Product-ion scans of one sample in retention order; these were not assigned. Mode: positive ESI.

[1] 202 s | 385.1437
(124.0745,16) | (128.0720,11) | (162.0892,18) | (169.0629,10) | (180.1025,100) | (228.0263,12) | (257.0539,10) | (303.1687,33) | (304.1780,15) | (305.1834,10) | (366.2467,10) | (376.7192,11) | (383.1503,18) | (383.2107,17)

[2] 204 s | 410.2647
(86.0968,23) | (169.0981,13) | (229.1077,13) | (231.0959,15) | (239.1761,13) | (245.1306,14) | (252.1169,15) | (364.2535,18) | (385.2502,13) | (395.1812,15) | (407.8439,15) | (408.2060,17) | (408.2392,17) | (410.2660,100)

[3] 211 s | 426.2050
(116.0718,41) | (157.1000,16) | (180.1020,100) | (188.0685,16) | (211.1406,15) | (305.1816,35) | (353.1710,16) | (361.1890,16) | (371.2609,25) | (379.1938,21) | (424.1871,16) | (424.2252,26) | (424.2668,19) | (424.3039,18)

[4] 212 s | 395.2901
(183.1109,12) | (199.1455,11) | (206.1134,15) | (213.1223,25) | (234.1732,16) | (251.1135,11) | (271.1398,14) | (359.2690,22) | (376.1705,12) | (377.2762,41) | (380.1066,13) | (393.2045,25) | (393.2413,24) | (395.2864,100)

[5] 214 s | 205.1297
(79.0563,7) | (121.0346,6) | (123.0793,13) | (147.0535,10) | (151.0668,7) | (154.0726,7) | (178.1220,10) | (180.0188,6) | (181.9980,8) | (188.0623,6) | (189.0645,9) | (196.0939,7) | (198.1085,6) | (205.1288,100)

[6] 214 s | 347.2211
(114.0707,86) | (145.1053,58) | (158.1132,51) | (175.1474,54) | (185.0682,64) | (273.0739,52) | (291.1888,100) | (305.2061,47) | (311.1991,72) | (311.2228,54) | (329.1668,49) | (345.0986,48) | (345.1915,58) | (345.2189,58)

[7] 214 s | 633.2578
(86.0980,35) | (136.0749,27) | (180.1013,33) | (386.1502,30) | (428.1589,24) | (446.1715,34) | (474.1602,100) | (475.1673,27) | (512.2554,29) | (615.2391,96) | (616.2560,27) | (629.3433,25) | (631.3322,27) | (633.2609,92)

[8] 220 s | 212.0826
(84.9598,7) | (106.9197,6) | (121.0740,6) | (122.0365,7) | (135.0818,5) | (148.9685,5) | (168.0803,6) | (188.1550,5) | (191.9712,6) | (194.0773,6) | (204.0360,5) | (205.0164,7) | (209.1452,5) | (212.0829,100)

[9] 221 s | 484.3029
(84.0829,5) | (149.0977,5) | (156.0741,13) | (157.0808,6) | (189.1234,6) | (211.1335,6) | (352.1371,5) | (356.1983,5) | (448.1808,6) | (451.2874,6) | (466.2903,10) | (482.2202,5) | (482.2854,22) | (484.3014,100)

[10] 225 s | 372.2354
(157.1051,12) | (184.1016,12) | (220.1390,16) | (240.0681,14) | (295.1586,15) | (303.9183,12) | (319.2423,17) | (361.6908,11) | (370.1515,17) | (370.1904,17) | (370.2542,18) | (370.2889,14) | (370.6998,12) | (372.2402,100)

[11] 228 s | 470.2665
(110.0714,6) | (116.0667,5) | (156.0763,34) | (167.0706,7) | (180.0991,8) | (211.1321,9) | (343.1771,5) | (344.1641,6) | (345.1789,25) | (369.7949,6) | (435.1538,5) | (450.3164,7) | (468.3101,100) | (470.2653,59)

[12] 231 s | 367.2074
(147.0757,25) | (174.1423,20) | (186.0601,24) | (239.1426,22) | (253.1604,25) | (264.1402,25) | (321.1792,26) | (326.0394,21) | (332.2268,21) | (341.9037,20) | (348.2137,23) | (365.1404,42) | (365.1739,43) | (367.2069,100)

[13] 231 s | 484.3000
(132.1049,5) | (156.0751,12) | (172.1040,5) | (211.1302,7) | (269.1870,8) | (293.1900,6) | (405.2111,7) | (438.2947,10) | (446.2413,5) | (469.1557,6) | (481.3123,6) | (482.1664,9) | (482.2857,7) | (484.3024,100)

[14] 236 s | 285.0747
(140.0739,3) | (168.0632,4) | (169.0664,4) | (213.0627,3) | (225.0452,4) | (242.0542,13) | (247.2557,3) | (261.1929,3) | (270.0505,7) | (271.0516,3) | (272.0865,4) | (273.1368,3) | (274.1850,3) | (285.0750,100)

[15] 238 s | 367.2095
(196.0363,7) | (203.0885,7) | (211.0762,7) | (213.0804,7) | (235.1613,8) | (255.1705,7) | (309.1016,8) | (323.2628,7) | (331.1913,8) | (340.1461,7) | (349.2507,8) | (365.2465,9) | (365.2789,8) | (367.2062,100)

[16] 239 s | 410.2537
(86.0965,13) | (123.0463,20) | (235.1148,11) | (237.0736,22) | (265.1467,12) | (285.1037,12) | (317.1313,11) | (377.1915,12) | (392.2046,12) | (395.2108,12) | (408.2126,17) | (408.2618,12) | (408.3059,18) | (410.2555,100)

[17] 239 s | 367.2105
(134.0986,14) | (170.0618,13) | (241.1023,15) | (267.1809,15) | (274.1283,14) | (276.1267,12) | (303.1995,15) | (330.1907,19) | (333.1880,15) | (339.2086,12) | (347.1526,20) | (351.2201,13) | (365.1879,28) | (367.2132,100)

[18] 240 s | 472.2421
(124.0734,9) | (129.1008,9) | (156.0751,9) | (159.1139,10) | (168.0666,12) | (180.1017,100) | (181.1053,9) | (303.1685,36) | (347.1582,57) | (348.1686,14) | (469.2986,19) | (470.2458,10) | (470.3018,10) | (472.2441,93)

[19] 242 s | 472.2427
(134.0947,16) | (147.1191,14) | (180.1015,100) | (224.1306,15) | (275.1605,14) | (303.1672,18) | (347.1587,34) | (410.2389,14) | (425.8804,13) | (438.2321,13) | (469.2389,14) | (469.3130,30) | (470.2492,24) | (472.2386,60)

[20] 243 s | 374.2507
(85.0283,7) | (85.9413,8) | (151.1110,7) | (161.0580,10) | (165.0865,7) | (192.1157,8) | (269.1678,9) | (269.1912,8) | (355.2422,9) | (359.2560,8) | (363.6931,10) | (372.1432,9) | (372.2221,11) | (374.2528,100)

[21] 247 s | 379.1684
(130.0484,3) | (174.0924,11) | (187.0942,3) | (201.1142,4) | (202.1220,100) | (203.1246,13) | (216.1385,17) | (217.1456,10) | (234.0929,3) | (250.1245,6) | (359.1590,3) | (363.1342,3) | (377.2569,3) | (379.1692,30)

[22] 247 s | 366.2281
(137.0595,61) | (218.0562,62) | (225.1248,56) | (261.1187,61) | (267.1769,100) | (284.0807,65) | (301.1796,56) | (310.2351,58) | (321.0689,80) | (341.1345,61) | (344.6617,64) | (351.2144,86) | (364.2481,76) | (364.6572,62)

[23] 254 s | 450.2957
(116.0725,10) | (129.1052,10) | (131.0707,11) | (142.0261,11) | (156.0760,24) | (193.1282,15) | (288.1998,10) | (293.2085,24) | (405.2983,15) | (433.3297,12) | (435.2975,11) | (448.2339,13) | (448.2765,20) | (450.2936,100)

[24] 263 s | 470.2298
(130.0836,14) | (147.1177,13) | (159.1183,15) | (303.0514,26) | (304.0535,12) | (310.0570,11) | (345.1019,12) | (345.1451,100) | (346.1472,21) | (453.3384,11) | (456.0099,11) | (468.2199,17) | (468.2776,18) | (470.2276,45)

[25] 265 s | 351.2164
(111.0835,51) | (121.0653,63) | (133.1006,82) | (150.0984,49) | (160.0688,62) | (173.1284,77) | (229.1644,49) | (257.1547,52) | (267.1727,57) | (269.1913,62) | (304.2015,55) | (333.1954,100) | (333.2101,97) | (349.1928,100)

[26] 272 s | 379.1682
(188.1084,10) | (202.1226,100) | (203.1265,13) | (216.1363,52) | (217.1452,29) | (218.1458,7) | (304.1854,7) | (306.2461,6) | (337.0803,11) | (359.2719,8) | (360.2495,7) | (377.1993,7) | (377.2303,10) | (379.1649,71)

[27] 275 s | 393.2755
(112.0772,13) | (195.1204,10) | (215.1023,25) | (232.1374,23) | (253.1544,16) | (293.2137,12) | (295.2197,10) | (369.1081,11) | (375.2301,14) | (375.2605,55) | (391.1672,12) | (391.2209,18) | (391.2587,20) | (393.2744,100)

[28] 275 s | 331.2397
(121.0998,9) | (242.0569,29) | (259.2117,9) | (270.0510,31) | (273.0410,12) | (274.1509,11) | (286.0449,14) | (287.0570,12) | (313.2141,10) | (315.0499,100) | (315.2103,13) | (316.0485,16) | (319.1776,13) | (321.1928,9)

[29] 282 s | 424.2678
(96.0436,8) | (169.0886,7) | (197.1350,6) | (199.1459,6) | (249.1643,6) | (353.2400,30) | (354.2461,6) | (371.2576,14) | (372.2666,8) | (387.2609,12) | (389.2705,18) | (405.2771,8) | (422.2665,15) | (424.2704,100)

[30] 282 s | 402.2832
(85.0299,13) | (93.0738,11) | (130.0503,13) | (137.1335,14) | (163.1471,17) | (180.1026,13) | (365.2488,13) | (366.1942,19) | (369.2403,15) | (381.2487,12) | (400.1728,13) | (400.2444,24) | (400.2756,13) | (402.2882,100)

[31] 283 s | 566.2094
(371.2499,5) | (409.2057,14) | (410.2021,5) | (427.2156,55) | (428.2188,11) | (445.2267,85) | (446.2291,13) | (463.2369,12) | (525.1829,25) | (526.1887,7) | (543.1923,100) | (544.1995,29) | (545.1918,13) | (563.3201,7)

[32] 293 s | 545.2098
(355.2633,38) | (356.2647,20) | (373.2744,22) | (409.1785,15) | (411.2236,29) | (411.3066,16) | (429.3024,40) | (447.2354,34) | (527.1963,42) | (528.2034,24) | (542.3140,16) | (543.1759,22) | (543.2773,15) | (545.2072,100)

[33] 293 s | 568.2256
(393.2104,16) | (411.2194,36) | (412.2227,8) | (429.2294,28) | (447.2405,17) | (448.2520,4) | (465.2499,6) | (509.1881,5) | (510.1830,4) | (527.1987,58) | (528.2016,21) | (545.2089,100) | (546.2115,22) | (547.2085,5)

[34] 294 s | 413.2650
(113.0929,5) | (157.1049,5) | (210.0829,5) | (268.1370,7) | (290.1346,5) | (332.6745,5) | (371.1778,7) | (385.1413,5) | (390.6800,7) | (393.7261,8) | (394.4332,5) | (411.2509,6) | (411.2760,6) | (413.2613,100)

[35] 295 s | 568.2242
(393.2127,15) | (411.2227,45) | (412.2273,11) | (429.2316,25) | (447.2389,19) | (448.2449,9) | (491.1856,6) | (509.1833,8) | (527.1984,57) | (528.2031,16) | (529.1972,7) | (545.2090,100) | (546.2128,21) | (547.2078,6)

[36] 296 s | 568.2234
(393.2108,23) | (394.2178,6) | (411.2200,40) | (412.2256,12) | (429.2289,25) | (447.2409,18) | (448.2377,6) | (509.1938,7) | (527.1964,48) | (528.1985,8) | (545.2094,100) | (546.2125,13) | (565.2617,6) | (565.3741,8)

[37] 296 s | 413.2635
(122.0595,11) | (131.0532,10) | (132.0082,12) | (143.1197,11) | (196.0837,10) | (243.8959,10) | (259.1678,9) | (270.1656,9) | (302.1419,12) | (395.7235,9) | (397.1231,9) | (411.2335,18) | (411.2759,9) | (413.2620,100)

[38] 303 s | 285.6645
(119.0850,16) | (171.1125,22) | (177.0869,18) | (191.1030,17) | (206.1137,16) | (215.1229,48) | (224.1241,68) | (233.1297,98) | (242.1357,100) | (251.1419,86) | (254.1458,25) | (260.1447,72) | (263.1502,53) | (272.1510,61)

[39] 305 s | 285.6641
(143.0539,12) | (196.0980,12) | (206.1138,32) | (215.1188,40) | (224.1251,94) | (225.1261,14) | (233.1298,52) | (242.1352,64) | (251.1402,58) | (254.1446,15) | (260.1434,47) | (263.1500,45) | (272.1544,100) | (274.1622,19)

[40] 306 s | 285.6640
(206.1129,23) | (215.1204,31) | (224.1249,100) | (225.1286,13) | (233.1292,64) | (242.1355,48) | (245.1372,13) | (251.1400,57) | (254.1438,16) | (260.1439,57) | (263.1467,16) | (272.1564,41) | (274.1593,32) | (283.1613,21)

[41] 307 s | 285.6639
(157.1058,13) | (175.0214,11) | (205.1072,11) | (206.1170,20) | (215.1187,35) | (224.1261,100) | (233.1302,54) | (242.1334,35) | (251.1405,52) | (260.1437,26) | (261.2358,11) | (263.1505,17) | (272.1566,52) | (274.1620,43)

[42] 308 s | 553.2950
(85.0300,7) | (130.0499,9) | (173.1311,7) | (187.1436,11) | (352.1421,6) | (355.2658,6) | (399.3311,6) | (417.3346,10) | (441.3029,6) | (457.3224,14) | (509.1909,7) | (550.2659,14) | (550.3965,7) | (553.2957,100)

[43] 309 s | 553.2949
(159.1174,14) | (331.2072,15) | (384.0663,16) | (457.3267,15) | (511.3003,17) | (550.2537,15) | (550.2833,15) | (550.3419,17) | (550.3845,15) | (550.6894,16) | (551.2590,15) | (551.3547,24) | (551.3899,25) | (553.2953,100)

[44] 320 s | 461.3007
(84.0844,5) | (130.0879,6) | (133.0964,6) | (255.1802,8) | (274.1422,7) | (319.1635,5) | (337.1696,25) | (338.1758,6) | (393.2423,19) | (405.2414,9) | (441.3180,5) | (443.2941,5) | (459.2625,7) | (461.3012,100)

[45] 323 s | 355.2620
(99.0439,47) | (103.0545,47) | (122.1030,42) | (125.0578,50) | (135.1167,49) | (209.0608,53) | (260.1534,41) | (267.1011,42) | (301.2187,42) | (310.2725,50) | (313.1596,42) | (338.2633,51) | (353.1920,100) | (353.2456,87)

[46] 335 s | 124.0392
(99.9484,5) | (124.0388,100)

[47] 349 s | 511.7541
(85.0274,7) | (121.0971,7) | (219.0216,7) | (261.0249,10) | (279.0358,12) | (293.0159,8) | (335.0247,12) | (481.0893,20) | (482.0843,6) | (491.2345,9) | (491.7443,14) | (500.2463,100) | (500.7485,58) | (501.2518,14)

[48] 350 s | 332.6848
(162.0575,18) | (183.0829,19) | (184.0919,20) | (187.1461,31) | (231.1725,20) | (261.1365,18) | (262.1396,41) | (270.1474,24) | (271.1438,100) | (279.2324,29) | (280.1507,57) | (292.1642,26) | (309.6685,28) | (321.1832,51)

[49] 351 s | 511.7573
(133.1025,10) | (163.1459,16) | (198.0283,12) | (201.0035,13) | (215.1761,10) | (243.2123,10) | (261.0214,10) | (279.0382,15) | (289.1853,10) | (481.0848,35) | (491.2333,16) | (500.2466,100) | (500.7446,63) | (511.7540,11)

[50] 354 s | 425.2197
(109.1063,11) | (123.1221,9) | (145.0470,15) | (145.1027,13) | (147.1162,13) | (159.1172,10) | (167.0235,9) | (189.1238,10) | (421.8432,10) | (423.2178,10) | (423.2794,17) | (423.3255,14) | (423.3567,11) | (425.2195,100)

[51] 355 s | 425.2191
(156.0740,12) | (157.0962,12) | (229.1920,15) | (235.1690,12) | (245.1189,14) | (252.1837,14) | (267.2057,13) | (309.1413,16) | (371.2594,12) | (387.2178,12) | (423.2465,15) | (423.2768,12) | (423.3204,14) | (425.2187,100)

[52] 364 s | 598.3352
(129.0552,6) | (141.1224,6) | (146.0608,22) | (162.0541,67) | (190.0496,21) | (191.0523,8) | (208.0589,100) | (371.2532,8) | (547.2939,18) | (565.3115,10) | (575.2908,15) | (577.3064,9) | (596.2958,6) | (596.3652,8)

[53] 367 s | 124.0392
(107.0588,4) | (124.0396,100)

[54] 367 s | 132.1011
(86.0965,63) | (113.9649,23) | (121.0358,25) | (121.9655,9) | (132.1046,100)

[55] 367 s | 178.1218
(98.9759,9) | (119.0505,7) | (131.0037,7) | (133.0637,8) | (149.0074,5) | (155.9691,8) | (166.0130,8) | (167.0251,8) | (178.1205,100)

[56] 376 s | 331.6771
(165.0193,12) | (199.0670,16) | (221.1069,12) | (236.1261,21) | (270.1381,100) | (277.1462,22) | (279.1394,57) | (297.1604,13) | (308.6663,18) | (309.1614,15) | (318.6785,23) | (320.1667,14) | (325.1294,15) | (327.1121,20)

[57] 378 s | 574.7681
(123.1171,13) | (127.0381,19) | (137.8340,9) | (261.2071,10) | (279.0371,10) | (419.4740,9) | (481.0802,33) | (482.0976,10) | (554.7565,21) | (563.2589,100) | (563.7634,67) | (564.2687,16) | (564.7679,15) | (572.1110,10)

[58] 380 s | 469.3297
(107.0856,15) | (121.1012,16) | (135.1148,33) | (161.1289,34) | (184.0717,28) | (191.1768,27) | (203.1774,24) | (205.1931,20) | (210.1407,18) | (233.1552,16) | (454.3410,18) | (467.2990,16) | (467.3503,19) | (469.3276,100)

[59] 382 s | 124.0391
(84.9574,3) | (124.0390,100)

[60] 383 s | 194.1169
(82.9483,8) | (95.0484,8) | (111.1201,10) | (120.0768,8) | (125.0567,9) | (132.9721,8) | (135.0433,21) | (163.0988,14) | (167.0237,7) | (167.0690,14) | (168.0732,7) | (169.9548,12) | (187.1307,8) | (194.1204,100)

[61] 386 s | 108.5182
(87.0041,100) | (87.9414,57) | (95.0282,21)

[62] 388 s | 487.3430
(159.1181,33) | (171.1151,14) | (173.1279,22) | (213.1631,16) | (233.1532,18) | (355.2669,16) | (412.2979,25) | (433.3143,16) | (451.3086,15) | (452.3250,32) | (469.3357,57) | (470.3439,33) | (485.3318,24) | (487.3400,100)

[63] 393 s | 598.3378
(162.0556,50) | (163.0557,5) | (190.0507,29) | (208.0609,100) | (209.0609,6) | (247.1732,4) | (259.1070,5) | (313.1852,5) | (355.2636,19) | (356.2653,8) | (374.3393,4) | (562.3235,7) | (577.3448,7) | (598.3381,7)

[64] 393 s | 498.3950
(145.0997,13) | (161.1283,13) | (173.1335,17) | (201.1632,24) | (205.1538,27) | (207.1722,19) | (215.1777,14) | (233.1910,24) | (421.3449,21) | (439.3546,27) | (457.3708,100) | (458.3797,27) | (490.2312,23) | (495.3160,23)

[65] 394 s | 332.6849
(95.0863,21) | (192.1040,24) | (218.1516,33) | (227.1547,49) | (239.1366,20) | (240.1392,22) | (249.1498,64) | (262.1380,51) | (271.1439,100) | (272.1400,23) | (280.1504,33) | (295.1238,18) | (320.1598,19) | (321.1759,33)

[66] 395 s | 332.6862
(147.1140,24) | (156.0083,24) | (163.0677,22) | (187.0246,21) | (227.1599,40) | (239.1381,40) | (240.1462,23) | (249.1488,62) | (262.1438,58) | (270.1381,27) | (271.1459,100) | (280.1532,82) | (289.1230,26) | (321.1729,21)

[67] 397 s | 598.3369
(162.0541,48) | (163.0563,4) | (185.1336,5) | (190.0499,27) | (208.0604,100) | (209.0634,9) | (355.2601,42) | (356.2646,7) | (550.8196,5) | (551.3307,4) | (562.3118,4) | (580.3271,6) | (595.3668,6) | (598.3430,4)

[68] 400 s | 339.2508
(112.9913,12) | (121.0606,13) | (143.0829,12) | (181.0912,13) | (185.0939,13) | (189.0858,14) | (230.0949,15) | (294.1145,13) | (297.3576,14) | (306.1867,13) | (317.3020,13) | (321.2500,15) | (337.2349,43) | (339.2478,100)

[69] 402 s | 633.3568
(85.0291,6) | (119.0876,11) | (130.0894,7) | (131.0844,9) | (147.1237,7) | (198.1295,9) | (300.2747,6) | (318.2997,9) | (468.2981,8) | (469.2430,6) | (541.3129,7) | (575.3322,6) | (630.2602,7) | (633.3556,100)

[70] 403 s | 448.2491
(81.0715,16) | (119.0826,25) | (122.0246,25) | (147.1178,22) | (161.1343,17) | (162.1078,17) | (168.0750,21) | (177.0927,19) | (185.1227,16) | (415.3152,69) | (445.3120,24) | (445.3612,31) | (446.2984,30) | (448.2471,100)

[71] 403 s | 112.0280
(75.0126,31) | (88.0035,38) | (89.0143,24) | (93.0231,19) | (97.0100,29) | (98.0079,19) | (100.0140,49) | (106.0184,17) | (109.0200,24) | (110.0160,27) | (112.0277,100)

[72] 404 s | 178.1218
(91.0558,9) | (98.9744,7) | (100.9902,7) | (107.0497,11) | (119.0519,23) | (149.0116,15) | (178.1243,100)

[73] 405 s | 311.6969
(141.1259,11) | (159.0316,13) | (163.1483,12) | (169.0457,12) | (235.1542,22) | (288.1842,11) | (289.6832,12) | (293.1339,13) | (293.2091,14) | (295.2273,10) | (297.0816,11) | (300.1872,100) | (300.6920,48) | (301.1838,13)

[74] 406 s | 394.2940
(96.0442,9) | (139.1515,8) | (147.1137,7) | (181.0127,8) | (189.1632,9) | (215.1845,7) | (223.0601,7) | (295.1493,9) | (327.1747,7) | (351.9004,9) | (357.2778,26) | (358.2794,12) | (381.2478,7) | (394.2906,100)

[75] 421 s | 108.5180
(87.0050,39) | (96.0103,14) | (97.5130,21) | (98.5121,100) | (98.5493,5) | (100.3805,6) | (105.5313,13) | (106.5250,11)

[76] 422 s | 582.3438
(146.0601,73) | (147.1178,9) | (149.1318,11) | (155.0077,11) | (159.1177,10) | (174.0548,37) | (192.0636,100) | (193.0683,9) | (345.3640,9) | (355.2660,35) | (564.3238,13) | (579.3314,10) | (579.3668,9) | (580.3632,10)

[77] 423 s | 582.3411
(146.0604,49) | (174.0541,27) | (185.1335,4) | (192.0639,100) | (193.0651,8) | (355.2618,52) | (356.2650,4) | (515.3104,5) | (533.3182,5) | (546.3411,4) | (561.3248,6) | (564.3360,6) | (579.2830,4) | (582.3340,6)

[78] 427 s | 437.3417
(95.0874,5) | (109.0994,5) | (175.1481,4) | (189.1653,4) | (205.1930,8) | (213.1605,4) | (216.0649,5) | (225.2260,5) | (268.2654,19) | (299.2565,100) | (300.2604,22) | (419.3307,6) | (422.2640,21) | (437.3441,28)

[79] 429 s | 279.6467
(86.0964,13) | (118.9208,14) | (125.0005,34) | (130.9975,14) | (136.9297,13) | (154.9414,24) | (162.9457,11) | (172.9520,10) | (180.9561,18) | (184.0721,86) | (190.9606,16) | (198.9673,13) | (240.0988,100) | (241.1019,12)

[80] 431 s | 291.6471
(86.0978,18) | (104.1102,35) | (105.1106,12) | (112.9947,12) | (125.0012,27) | (154.9413,16) | (163.9543,13) | (172.9520,14) | (184.0697,26) | (198.9708,19) | (211.0681,14) | (240.0986,100) | (241.1047,18) | (283.1395,14)

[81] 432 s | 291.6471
(86.0964,18) | (124.9976,29) | (132.0301,14) | (135.0001,14) | (154.9409,13) | (181.0244,33) | (184.0420,12) | (184.0744,80) | (192.9626,14) | (200.1132,14) | (218.9229,12) | (240.0986,100) | (241.1115,14) | (258.1607,16)

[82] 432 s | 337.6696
(107.0812,54) | (137.0031,55) | (181.9595,54) | (184.0725,69) | (188.0795,71) | (207.0162,49) | (209.0324,52) | (240.0803,63) | (240.1052,100) | (246.1421,62) | (283.1485,54) | (286.1701,57) | (292.1530,78) | (321.2281,69)

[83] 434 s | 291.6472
(104.1082,100) | (136.9324,55) | (149.0321,71) | (162.9541,49) | (163.0163,58) | (167.9963,49) | (197.0445,73) | (229.0511,53) | (240.0967,94) | (248.9229,56) | (254.1503,55) | (259.8715,62) | (270.1437,60) | (276.1407,53)

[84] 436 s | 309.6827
(79.0555,11) | (163.0707,11) | (190.1106,18) | (229.8855,14) | (244.1575,11) | (248.1396,13) | (266.2229,11) | (289.1553,14) | (296.1748,15) | (298.1714,100) | (298.6744,68) | (299.1767,17) | (299.2171,11) | (307.6797,17)

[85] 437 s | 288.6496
(81.0717,18) | (86.0950,13) | (95.0889,12) | (161.1283,12) | (181.0512,11) | (184.0722,74) | (233.0855,15) | (237.9865,19) | (240.0986,100) | (256.0071,25) | (266.9325,13) | (269.9640,15) | (274.0095,13) | (287.1340,58)

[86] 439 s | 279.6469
(86.0985,39) | (95.0841,28) | (104.1066,26) | (118.9212,49) | (124.9992,35) | (136.9343,35) | (139.0321,37) | (169.0493,45) | (180.9581,50) | (184.0728,100) | (216.9850,26) | (228.9756,45) | (240.1012,65) | (271.1466,40)

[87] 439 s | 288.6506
(81.0722,23) | (125.0027,33) | (162.9485,71) | (167.0201,19) | (180.9624,26) | (184.0722,100) | (190.9633,25) | (228.9709,23) | (240.0996,66) | (255.9947,23) | (256.1317,21) | (265.1503,22) | (280.1113,20) | (287.1312,22)

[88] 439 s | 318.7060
(95.0868,18) | (97.9930,17) | (184.0764,11) | (239.1552,23) | (248.1606,22) | (257.1694,19) | (266.1632,16) | (281.9231,13) | (282.1445,15) | (295.6846,22) | (298.2046,14) | (307.1980,100) | (307.7006,44) | (316.7065,25)

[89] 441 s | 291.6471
(85.1041,51) | (91.0545,49) | (104.0310,44) | (125.1302,46) | (131.0040,59) | (136.9290,84) | (149.0148,60) | (184.0731,79) | (210.9640,100) | (219.1738,56) | (235.9304,39) | (245.9189,46) | (252.1385,74) | (261.8867,39)

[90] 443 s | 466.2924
(104.1082,39) | (124.9987,10) | (130.0500,6) | (133.0969,7) | (181.0268,6) | (184.0721,33) | (294.2823,13) | (295.2828,6) | (325.2729,100) | (326.2775,24) | (448.2845,29) | (449.2930,9) | (450.2748,6) | (464.3171,13)

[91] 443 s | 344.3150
(163.0672,13) | (184.0712,12) | (212.1173,13) | (245.2342,12) | (258.0118,12) | (282.2860,30) | (283.2840,17) | (300.2940,35) | (305.1140,19) | (312.1965,14) | (324.6657,11) | (328.3161,13) | (342.2595,13) | (344.3135,100)

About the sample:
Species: Mus musculus
Instrument: maXis
Study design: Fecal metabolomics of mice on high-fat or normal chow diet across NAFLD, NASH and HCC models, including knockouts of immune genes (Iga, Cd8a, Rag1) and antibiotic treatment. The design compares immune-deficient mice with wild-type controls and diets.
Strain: C57Bl/6
Antibiotics: none
Material: feces
Genotype: wild type
Extract: ethanol-water (9:1)
Method: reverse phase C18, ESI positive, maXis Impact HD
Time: 6 months
Treatment: normal chow diet
Dataset: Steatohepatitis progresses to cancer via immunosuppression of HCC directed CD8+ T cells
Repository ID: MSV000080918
